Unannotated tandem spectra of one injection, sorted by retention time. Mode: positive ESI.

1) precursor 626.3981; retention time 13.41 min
582.4080:100 583.4111:46 584.4174:25 538.2572:18 185.0980:11 626.3966:11 539.2599:7 565.2437:7 523.3342:5 184.0901:5 566.2513:5 580.5096:5 521.2531:4 581.2742:3 299.2577:3 607.2516:3 127.0326:3 567.2509:2 493.2633:2 539.3311:2 524.3428:2 92.1048:2 184.0743:1 540.2620:1 60.0814:1 580.4318:1

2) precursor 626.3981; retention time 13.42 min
582.4081:100 583.4118:56 584.4178:40 185.0985:13 585.4200:12 626.3965:8 539.2609:7 523.3304:7 184.0900:7 127.0326:6 60.0816:4 524.3377:4 566.2513:3 539.3269:2 525.3445:2 586.4182:2 104.1074:2 583.5067:2 540.2620:2 567.2496:2 522.2554:1 507.3411:1 523.2637:1 186.1039:1 379.3384:1

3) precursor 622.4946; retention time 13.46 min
582.4083:100 578.5042:47 579.5074:29 519.4301:23 538.2558:20 520.4330:10 565.2440:9 185.0981:8 580.5110:7 539.2593:7 566.2502:6 581.2758:5 299.2580:5 523.3328:4 521.2562:4 184.0901:4 184.0731:4 607.2589:4 539.3331:3 537.2516:3 580.4263:3 522.2566:2 563.4196:2 503.2455:2 583.4126:2 521.4340:2 104.1076:1 494.2659:1 60.0814:1 564.4276:1 608.2612:1

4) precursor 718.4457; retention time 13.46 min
674.4564:100 675.4579:61 237.0104:40 97.0287:25 92.1046:17 329.0568:16 676.4593:10 689.6507:8 364.7778:7 391.0123:7 323.0342:7 278.8220:6 63.0058:6 115.9242:6 122.1485:6

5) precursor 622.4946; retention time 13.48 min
578.5043:100 579.5077:52 519.4307:39 520.4345:15 580.5103:11 184.0735:6 563.4193:4 538.2577:4 576.4880:3 580.4194:3 104.1076:3 564.4218:3 521.4366:2 89.0602:1 535.4238:1 577.4949:1

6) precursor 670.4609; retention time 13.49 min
626.4699:100 627.4748:48 567.3976:16 184.0738:8 92.1053:7 628.4773:5 554.1224:5 624.4578:4 394.2280:4 104.1077:4 579.2564:4 86.0972:3 330.2576:3 54.0235:3

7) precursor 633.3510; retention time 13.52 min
216.1230:100 533.4475:59 184.0733:29 633.3522:21 123.1170:16 419.2301:14 136.0524:10 217.1265:10 92.1054:6 421.2256:5 100.0760:5 176.0915:4 104.1077:4 383.2509:4 138.0489:3 124.1205:3 577.4355:3 315.0199:3 473.4567:3 560.3625:3 298.3533:3 420.2328:3 288.7503:3 66.0923:2 71.9228:2 58.9853:2

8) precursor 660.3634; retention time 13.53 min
233.0423:100 234.0491:26 277.0324:24 235.0418:24 184.0733:18 616.3751:7 104.1073:7 231.0426:7 278.0373:6 92.1049:5 215.1271:4 89.0600:4 563.5057:3 287.8940:3 149.9550:3 118.1150:3 68.9675:3

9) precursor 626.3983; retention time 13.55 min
582.4081:100 583.4113:53 584.4189:31 538.2568:16 585.4221:10 539.2596:10 626.3965:10 185.0980:9 565.2430:8 184.0896:7 523.3354:6 566.2503:6 127.0327:4 581.2768:4 607.2557:3 521.2545:3 539.3314:3 60.0814:2 540.2626:2 524.3378:2 299.2574:1 522.2591:1 494.2648:1 608.2585:1 503.2473:1 104.1076:1 525.3430:1 186.1026:1 547.2350:1 184.0741:1

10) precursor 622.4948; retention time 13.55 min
578.5042:100 579.5075:48 519.4299:39 538.2570:32 520.4338:15 565.2445:14 580.5115:9 581.2750:8 521.2554:8 184.0732:7 607.2545:7 299.2575:5 563.4235:5 92.1053:4 521.4365:4 185.0979:4 503.2421:4 580.4213:3 537.2477:3 493.2579:3 582.4075:3 566.2501:3 104.1074:3 581.4305:2 564.4236:1 581.5161:1 547.2310:1 577.4960:1

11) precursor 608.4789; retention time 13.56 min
184.0733:100 564.4866:85 565.4937:35 505.4146:27 562.4719:20 563.4758:10 89.0603:9 566.4117:8 506.4151:8 566.4916:7 503.3938:6 416.9145:5 133.0861:5 590.7125:5 104.1076:5 404.1823:4 86.0965:4 60.0814:4 58.8895:3

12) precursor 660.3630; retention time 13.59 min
233.0426:100 231.0431:31 277.0317:28 234.0497:19 184.0737:18 616.3735:10 278.0378:10 235.0431:10 275.0301:8 104.1073:6 660.3617:6 232.0497:6 133.0855:4 89.0602:4 647.2509:3 608.6501:3 611.3776:3 652.4776:3 279.2776:3 218.2237:3 110.1393:2

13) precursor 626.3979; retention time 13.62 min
582.4082:100 583.4115:42 584.4182:24 538.2573:20 185.0980:11 626.3973:11 565.2438:8 539.2593:8 523.3355:7 566.2513:6 581.2776:5 580.5104:5 184.0903:4 521.2552:4 607.2537:4 127.0326:4 299.2583:3 92.1131:3 60.0816:2 540.2656:2 186.1042:2 522.2573:2 525.3447:2 524.3405:2 580.4273:2 521.4341:2 537.2532:2 466.2367:2 539.3312:2 581.4296:1 184.0741:1 493.2611:1 583.5066:1

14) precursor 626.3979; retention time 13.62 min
582.4086:100 583.4117:59 584.4189:43 585.4221:17 185.0981:13 626.3986:10 184.0902:8 523.3337:8 539.2604:8 127.0329:7 586.4239:4 540.2637:4 525.3500:4 566.2484:4 104.1072:3 539.3282:2 60.0816:2 524.3383:2 186.1050:2 567.2562:2 184.0748:1 507.3384:1 477.3024:1 608.2528:1 89.0602:1 522.2545:1

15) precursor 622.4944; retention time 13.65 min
578.5042:100 579.5074:49 519.4305:35 520.4323:16 580.5112:10 184.0733:8 538.2560:5 580.4262:5 576.4889:5 563.4210:4 185.0986:3 577.4932:3 517.4142:3 565.2451:3 521.4354:2 104.1073:2 564.4236:2 535.4266:2 92.1039:1

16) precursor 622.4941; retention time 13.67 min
582.4084:100 578.5045:51 579.5076:31 538.2574:22 519.4311:20 520.4337:10 565.2441:9 539.2611:9 185.0982:8 580.5115:7 566.2488:6 184.0733:6 607.2548:5 521.2546:5 523.3339:5 581.2744:5 299.2576:4 539.3319:3 184.0899:3 580.4238:3 521.4380:3 563.4210:3 537.2522:2 493.2590:2 503.2451:2 522.2593:2 608.2594:1

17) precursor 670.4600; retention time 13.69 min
626.4719:100 627.4747:51 628.4734:17 184.0735:10 567.3986:7 624.4562:6 625.4639:6 292.2631:6 233.0422:3 670.4606:3 104.1074:2 627.3697:2 310.2731:2 183.1375:2 579.4169:2 166.0423:1 225.1977:1 107.0859:1 107.0784:1

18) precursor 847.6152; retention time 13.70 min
104.1074:100 184.0732:90 538.3493:85 539.3532:24 520.3380:12 86.0970:3 131.0099:3 378.2356:3 465.9426:3 240.3002:3 521.3490:3 540.3546:3 292.2624:3 702.5573:3 105.1105:3 86.0720:2 125.0626:2 138.0221:2 344.8859:2

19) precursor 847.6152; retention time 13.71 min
104.1074:100 184.0734:70 538.3500:65 539.3539:21 520.3378:10 92.1130:7 105.1106:5 540.3584:4 443.5138:3 730.1169:3 86.0967:3 272.0602:2 428.1109:2 104.1384:2 147.9993:2 210.2642:2

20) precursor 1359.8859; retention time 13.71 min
1359.8855:100 691.4388:12 278.9431:8 272.8442:8 597.8455:7 186.9760:7 511.4466:7 552.6049:7 396.3002:7

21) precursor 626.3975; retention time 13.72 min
582.4081:100 583.4114:50 584.4174:35 538.2576:14 626.3974:11 185.0980:10 585.4219:9 539.2607:7 565.2428:7 523.3315:7 184.0901:5 566.2481:5 299.2575:3 60.0815:3 127.0326:3 581.2729:3 521.2515:3 540.2651:3 104.1072:2 524.3366:2 525.3490:2 539.3285:2 607.2529:1 507.3381:1 583.5061:1 608.2581:1 494.2640:1 567.2493:1 522.2567:1 537.2531:1

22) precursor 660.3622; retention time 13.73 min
233.0423:100 184.0729:27 277.0327:25 234.0477:19 235.0427:18 660.3638:11 104.1074:6 231.0443:6 616.3708:5 516.1881:3 118.0864:3 250.0006:3 278.0395:3 232.0481:3 275.1980:3 472.9886:3 246.8650:3 66.9560:3

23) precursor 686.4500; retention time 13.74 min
642.4656:100 643.4737:39 644.4598:26 233.0430:19 184.0728:8 583.3920:8 292.2610:7 391.0756:6 179.0118:6 127.0323:6 123.0804:6 444.4919:5 451.1986:5 167.0153:5 105.0706:5 52.0748:4

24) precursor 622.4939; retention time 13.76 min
578.5039:100 579.5070:51 519.4301:42 538.2573:29 520.4333:18 565.2444:14 580.5089:10 581.2749:7 184.0735:7 521.2532:6 299.2571:6 607.2540:5 185.0978:4 521.4412:4 566.2488:4 563.4184:4 537.2531:3 580.4231:3 577.4904:3 564.4200:3 104.1073:2 493.2585:1 582.4033:1 547.2316:1 503.2416:1 581.5153:1 186.1053:1

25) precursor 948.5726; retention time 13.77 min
215.1275:100 259.1539:29 104.1072:27 303.1818:17 216.1315:7 361.4390:6 538.3483:5 840.6954:5 107.9834:4

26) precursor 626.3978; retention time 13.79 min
582.4084:100 583.4114:43 584.4181:26 538.2569:18 626.3972:12 185.0981:12 565.2429:8 539.2601:7 184.0902:6 566.2498:6 523.3362:5 580.5098:5 581.2766:4 521.2513:4 539.3329:3 607.2523:3 127.0325:3 521.4378:3 524.3394:3 299.2577:3 493.2592:2 186.1036:2 522.2585:2 540.2642:2 184.0732:2 537.2467:2 60.0815:2 104.1072:2 581.5113:2 580.4319:1

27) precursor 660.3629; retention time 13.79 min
233.0423:100 231.0427:33 184.0737:22 277.0323:22 234.0493:20 235.0433:17 232.0496:6 278.0375:6 469.3524:5 89.0602:5 616.3755:5 133.0854:4 104.1073:4 276.0401:4 275.0325:4 660.3663:3 489.7758:3 515.0293:3 290.7363:3 60.0814:2 95.0014:2 133.1616:2

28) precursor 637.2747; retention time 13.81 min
635.4108:100 533.4472:93 311.2574:77 184.0736:52 534.4487:45 594.3984:33 313.2740:29 592.4806:17 155.0102:16 535.4518:9 595.4188:8 312.2613:8 578.4442:5 577.4344:5 620.4407:5 114.9710:4 158.8699:4 97.1016:4 93.0780:4

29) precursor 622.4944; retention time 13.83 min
578.5040:100 579.5076:45 519.4306:34 520.4335:14 580.5110:10 184.0731:7 576.4882:5 563.4190:4 580.4239:4 577.4888:4 521.4384:3 185.0980:3 538.2567:2 104.1073:2 565.2479:2 517.4143:2 535.4218:2 564.4254:2 518.4188:1

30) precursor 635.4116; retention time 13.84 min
635.4126:100 533.4470:76 311.2577:53 184.0736:34 534.4520:22 155.0105:8 592.4832:6 104.1073:4 577.4341:4 578.4390:4 133.0860:3 185.0774:3 296.0705:3 185.0981:3 89.0603:2 60.9259:2 110.9841:2

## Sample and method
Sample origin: Theonella swinhoei
Instrument: Q Exactive
Preparation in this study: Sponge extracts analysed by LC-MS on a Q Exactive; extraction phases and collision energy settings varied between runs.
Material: sponge tissue
Data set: Theonella swinhoei (white chemotype)
Accession: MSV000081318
